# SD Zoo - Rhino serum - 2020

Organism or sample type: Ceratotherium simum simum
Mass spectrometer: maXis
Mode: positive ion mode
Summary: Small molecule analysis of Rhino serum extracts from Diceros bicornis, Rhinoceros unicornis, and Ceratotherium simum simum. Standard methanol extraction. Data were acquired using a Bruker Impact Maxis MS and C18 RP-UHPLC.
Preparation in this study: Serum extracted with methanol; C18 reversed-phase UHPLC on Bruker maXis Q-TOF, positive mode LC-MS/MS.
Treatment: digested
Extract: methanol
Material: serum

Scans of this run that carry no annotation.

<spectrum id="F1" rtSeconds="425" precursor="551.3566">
<masses>551.3568 133.0861 549.0148 549.3491 345.2396 123.0428 335.1884 251.1256 237.1109 91.0547 207.0623</masses>
<heights>1.00 0.03 0.02 0.02 0.02 0.02 0.02 0.02 0.02 0.01 0.01</heights>
</spectrum>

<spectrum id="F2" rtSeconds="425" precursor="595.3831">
<masses>595.3829 593.0437 133.0835 593.3750 592.3671 592.7008 592.8758 295.1109 321.2455 137.0565 593.3273 293.1346 299.1874</masses>
<heights>1.00 0.08 0.05 0.05 0.04 0.04 0.03 0.03 0.03 0.03 0.03 0.03 0.03</heights>
</spectrum>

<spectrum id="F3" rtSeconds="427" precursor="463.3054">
<masses>463.3031 345.2428 461.3054 165.0500 460.3060 127.0367 346.2395</masses>
<heights>1.00 0.11 0.05 0.05 0.05 0.05 0.04</heights>
</spectrum>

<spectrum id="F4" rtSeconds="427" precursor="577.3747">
<masses>577.3744 575.2886 574.7927 574.2919 345.2346 223.0903 575.4030 574.8682 123.0402 133.0845 247.0869 385.1738 95.0850 255.1287 206.0867</masses>
<heights>1.00 0.12 0.10 0.08 0.07 0.06 0.06 0.05 0.05 0.04 0.04 0.04 0.04 0.04 0.04</heights>
</spectrum>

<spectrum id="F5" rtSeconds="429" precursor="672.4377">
<masses>672.4361 181.0845 133.0853 351.1862 137.0524 385.1780 89.0609 195.0968 177.1147 219.1742 237.1114 670.7526 377.2245 251.1281 345.2394 197.0770 221.1117</masses>
<heights>1.00 0.08 0.06 0.05 0.05 0.04 0.04 0.04 0.04 0.04 0.04 0.04 0.04 0.04 0.03 0.03 0.03</heights>
</spectrum>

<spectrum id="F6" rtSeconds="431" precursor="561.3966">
<masses>561.3938 513.2652 123.0421 541.2579 165.0936 123.0800 515.2840 559.3253 89.0591 167.0668 457.2002 97.0666 143.1057 109.0992 385.1827 413.1662 311.1288</masses>
<heights>1.00 0.09 0.09 0.08 0.07 0.07 0.07 0.06 0.06 0.06 0.06 0.05 0.05 0.05 0.05 0.05 0.04</heights>
</spectrum>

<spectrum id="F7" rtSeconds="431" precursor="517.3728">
<masses>517.3713 87.0445 267.1145 137.0566 123.0792 345.2276</masses>
<heights>1.00 0.05 0.05 0.04 0.04 0.04</heights>
</spectrum>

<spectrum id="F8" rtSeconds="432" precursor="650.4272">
<masses>650.4268 133.0842 237.1069 123.0423 181.0834 197.0781 89.0594 103.0734 179.1108 191.1226 255.1284 309.1759 352.1874 445.2619 77.9682 291.1577</masses>
<heights>1.00 0.10 0.07 0.07 0.06 0.06 0.06 0.05 0.04 0.04 0.04 0.04 0.04 0.04 0.04 0.04</heights>
</spectrum>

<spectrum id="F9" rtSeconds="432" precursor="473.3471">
<masses>473.3444 137.0591 223.0901</masses>
<heights>1.00 0.08 0.05</heights>
</spectrum>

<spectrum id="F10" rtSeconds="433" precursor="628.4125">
<masses>628.4091 625.0347 626.0626 179.0667 89.0601 147.0992 626.7287 625.3773 197.0797 123.0425 159.1366 329.1889 367.1750 133.0895 209.0802 111.0811 137.0552</masses>
<heights>1.00 0.09 0.08 0.08 0.07 0.07 0.07 0.07 0.06 0.06 0.06 0.05 0.05 0.05 0.05 0.05 0.04</heights>
</spectrum>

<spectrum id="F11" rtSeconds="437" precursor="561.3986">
<masses>561.3978 513.2581 541.2657 457.1960 514.2761 542.2599 385.1731 485.2658 431.1850 458.1967 137.0964 191.0666 209.0774</masses>
<heights>1.00 0.14 0.14 0.10 0.07 0.07 0.06 0.05 0.05 0.05 0.04 0.04 0.04</heights>
</spectrum>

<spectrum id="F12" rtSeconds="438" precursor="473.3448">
<masses>473.3449 357.1991 165.0503</masses>
<heights>1.00 0.05 0.04</heights>
</spectrum>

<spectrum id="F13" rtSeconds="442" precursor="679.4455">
<masses>679.4420 323.1476 253.1082 343.2236 133.0854 153.0918 339.1543 677.4306 181.0854 661.1174 677.3466 80.9489</masses>
<heights>1.00 0.08 0.08 0.07 0.06 0.06 0.06 0.06 0.05 0.05 0.05 0.05</heights>
</spectrum>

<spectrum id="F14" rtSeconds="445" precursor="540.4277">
<masses>340.3220 283.2641 123.1163 540.4286 341.3268 284.2668 538.6721 351.1836 366.3353 102.0897 181.0840 211.0951 349.1963 422.3971 127.0768 367.3464 300.2933</masses>
<heights>1.00 0.37 0.33 0.26 0.17 0.09 0.07 0.06 0.06 0.06 0.05 0.04 0.04 0.04 0.04 0.04 0.03</heights>
</spectrum>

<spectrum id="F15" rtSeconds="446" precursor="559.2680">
<masses>513.2635 541.2548 514.2679 457.2022 431.1886 542.2582 485.2712 415.1913 459.2049 495.2621 179.0690 557.6782 458.2096 439.1946 455.1849 137.0951 237.1091 443.1913</masses>
<heights>1.00 0.41 0.36 0.26 0.24 0.23 0.16 0.11 0.10 0.10 0.09 0.09 0.08 0.08 0.08 0.08 0.08 0.07</heights>
</spectrum>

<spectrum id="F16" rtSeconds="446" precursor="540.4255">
<masses>340.3223 283.2635 540.4245 341.3253 123.1152 102.0900 284.2672 295.1129 193.0841 366.3336 223.0935 237.1100 367.3416 297.1381 342.3240 501.2662 293.0611</masses>
<heights>1.00 0.39 0.39 0.29 0.16 0.12 0.10 0.05 0.05 0.05 0.05 0.04 0.04 0.04 0.04 0.04 0.03</heights>
</spectrum>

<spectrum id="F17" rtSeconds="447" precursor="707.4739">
<masses>343.2220 133.0851 237.1121 177.0892 345.2331 179.1022</masses>
<heights>1.00 0.87 0.83 0.75 0.75 0.70</heights>
</spectrum>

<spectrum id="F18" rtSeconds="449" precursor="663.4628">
<masses>663.4624 603.2410 133.0869 343.2216 661.9248 185.1151 604.2410 103.0737 311.1417 416.2837 89.0602</masses>
<heights>1.00 0.05 0.05 0.05 0.04 0.04 0.04 0.03 0.03 0.03 0.03</heights>
</spectrum>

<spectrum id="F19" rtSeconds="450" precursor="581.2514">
<masses>581.2512 579.3911 133.0873 281.1377 295.1507 578.4250 209.0788 223.0938 237.1115 195.1006 123.0387 101.0588</masses>
<heights>1.00 0.14 0.06 0.04 0.04 0.04 0.04 0.04 0.03 0.03 0.03 0.03</heights>
</spectrum>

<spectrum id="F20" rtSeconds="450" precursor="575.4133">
<masses>575.4128 572.6959 343.2195 251.1238 237.1107 181.0845 87.0414 573.7079 497.7978 137.0582 573.0361 573.2879 129.0901 101.0588 177.0902 573.3832 133.0816</masses>
<heights>1.00 0.03 0.03 0.03 0.02 0.02 0.02 0.02 0.02 0.02 0.02 0.02 0.02 0.02 0.02 0.02 0.02</heights>
</spectrum>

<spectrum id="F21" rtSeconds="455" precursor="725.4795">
<masses>725.4817 89.0596 209.0817 213.1129 343.2199 143.1072 723.4798 237.1088 193.0798 113.0595 197.0786 489.2993</masses>
<heights>1.00 0.08 0.07 0.07 0.06 0.06 0.06 0.05 0.05 0.04 0.04 0.04</heights>
</spectrum>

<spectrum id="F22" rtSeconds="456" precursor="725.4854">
<masses>725.4811 103.0754 123.0400 325.1618 237.1065 177.1089 133.0844 89.0604 129.0931 381.1953 151.0729</masses>
<heights>1.00 0.07 0.07 0.06 0.05 0.05 0.05 0.04 0.04 0.04 0.04</heights>
</spectrum>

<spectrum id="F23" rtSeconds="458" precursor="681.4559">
<masses>681.4564 678.4722 679.4481 143.1066 209.0777</masses>
<heights>1.00 0.09 0.06 0.05 0.05</heights>
</spectrum>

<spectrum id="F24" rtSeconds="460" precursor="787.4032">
<masses>787.4036 221.1417 177.1089 235.0887</masses>
<heights>1.00 0.06 0.05 0.04</heights>
</spectrum>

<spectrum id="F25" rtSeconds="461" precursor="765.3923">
<masses>765.3911 123.0406 215.1448 385.1993 763.4255 177.1136 763.8171</masses>
<heights>1.00 0.05 0.05 0.04 0.04 0.04 0.04</heights>
</spectrum>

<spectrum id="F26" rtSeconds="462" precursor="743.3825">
<masses>743.3766 133.0859 123.0419 89.0595 741.3839 137.0540 181.0845 300.0601 197.0747 329.1579</masses>
<heights>1.00 0.06 0.05 0.05 0.04 0.03 0.03 0.03 0.03 0.03</heights>
</spectrum>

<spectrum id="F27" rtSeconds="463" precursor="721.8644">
<masses>721.8663 133.0856 374.3103 719.1168 343.2231 147.0480 718.7748 89.0575 719.4659</masses>
<heights>1.00 0.09 0.07 0.04 0.04 0.04 0.04 0.04 0.03</heights>
</spectrum>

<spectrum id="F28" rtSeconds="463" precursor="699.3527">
<masses>699.3517 89.0579 133.0858 293.1354 159.1377 343.2182 119.0512 181.0792 374.3007 253.1085 87.0437</masses>
<heights>1.00 0.07 0.05 0.03 0.03 0.03 0.03 0.03 0.03 0.03 0.02</heights>
</spectrum>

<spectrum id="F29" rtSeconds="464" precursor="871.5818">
<masses>871.5760 460.0517 169.0849 133.0852 185.1187</masses>
<heights>1.00 0.04 0.04 0.04 0.03</heights>
</spectrum>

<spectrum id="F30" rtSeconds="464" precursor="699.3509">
<masses>699.3502 89.0601 309.1700 385.1872 137.0555 235.0964 211.0912 367.1833 251.1282 295.1169 395.1715 353.1727</masses>
<heights>1.00 0.07 0.06 0.05 0.05 0.05 0.05 0.05 0.05 0.04 0.04 0.04</heights>
</spectrum>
